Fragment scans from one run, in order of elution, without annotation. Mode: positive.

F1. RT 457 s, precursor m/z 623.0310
287.934 (8), 331.946 (9), 393.963 (26), 413.969 (14), 415.966 (19), 455.981 (19), 457.976 (8), 475.989 (32), 477.987 (42), 540.003 (100), 541.003 (9), 558.015 (37), 620.453 (7), 623.032 (88)

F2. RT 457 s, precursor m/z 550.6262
123.014 (3), 158.938 (2), 184.867 (1), 184.962 (2), 193.061 (2), 209.058 (2), 229.139 (2), 237.095 (2), 298.336 (6), 313.169 (2), 325.148 (2), 339.121 (2), 491.300 (2), 550.627 (100)

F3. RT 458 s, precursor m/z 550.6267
158.940 (5), 209.058 (2), 209.925 (2), 211.129 (2), 214.947 (2), 229.137 (4), 237.100 (2), 267.103 (2), 298.333 (6), 313.161 (2), 381.187 (2), 547.354 (2), 548.617 (2), 550.627 (100)

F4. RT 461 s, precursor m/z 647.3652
158.941 (8), 172.957 (4), 209.061 (3), 251.108 (3), 291.147 (3), 295.143 (3), 347.167 (7), 585.526 (4), 644.523 (3), 644.600 (3), 645.351 (6), 645.500 (8), 645.543 (7), 647.364 (100)

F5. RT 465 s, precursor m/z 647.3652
158.942 (2), 172.961 (1), 176.992 (2), 200.932 (2), 226.933 (3), 347.167 (2), 441.286 (2), 589.429 (1), 591.390 (1), 645.344 (2), 645.416 (1), 645.461 (1), 645.537 (3), 647.363 (100)

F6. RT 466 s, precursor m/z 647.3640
90.945 (2), 158.941 (2), 184.868 (1), 226.939 (1), 267.106 (1), 291.100 (2), 441.296 (1), 585.527 (1), 644.528 (1), 644.568 (1), 645.400 (2), 645.477 (2), 645.543 (3), 647.363 (100)

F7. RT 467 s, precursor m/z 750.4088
88.079 (3), 158.939 (3), 169.025 (2), 226.937 (3), 709.381 (100), 710.386 (40), 711.380 (54), 712.384 (18), 713.391 (3)

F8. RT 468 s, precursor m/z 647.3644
90.946 (1), 147.094 (1), 158.944 (2), 226.935 (1), 240.952 (2), 291.109 (1), 347.166 (2), 441.288 (2), 608.419 (5), 609.418 (2), 645.386 (1), 645.489 (2), 645.547 (2), 647.364 (100)

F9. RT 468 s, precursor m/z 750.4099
88.081 (6), 158.942 (2), 226.932 (5), 240.951 (3), 685.439 (2), 686.445 (3), 693.355 (3), 709.382 (100), 710.386 (50), 711.381 (53), 712.382 (18), 713.388 (2), 750.401 (3)

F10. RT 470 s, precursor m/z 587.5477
90.945 (2), 200.934 (2), 218.902 (2), 255.104 (2), 311.285 (2), 437.184 (2), 497.280 (3), 519.258 (17), 520.262 (6), 585.316 (4), 585.438 (5), 585.519 (4), 587.547 (100)

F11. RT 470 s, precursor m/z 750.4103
88.081 (3), 90.945 (2), 226.936 (2), 685.437 (2), 693.342 (3), 709.383 (100), 710.384 (48), 711.383 (58), 712.381 (19), 713.390 (3), 750.403 (2)

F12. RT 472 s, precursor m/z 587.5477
90.944 (2), 104.962 (2), 200.933 (3), 245.062 (3), 343.178 (2), 437.176 (2), 519.260 (14), 520.261 (10), 584.317 (3), 585.321 (2), 585.376 (2), 585.449 (9), 585.524 (3), 587.547 (100)

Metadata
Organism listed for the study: Skin microbe isolates
Instrument: impact HD
Medium: TSB
Extract: SPE HLB, 100% MeOH elution
Material: culture extract of skin isolate
Setting: human skin isolate
Study: Human Skin Microbiome Isolates
Tags: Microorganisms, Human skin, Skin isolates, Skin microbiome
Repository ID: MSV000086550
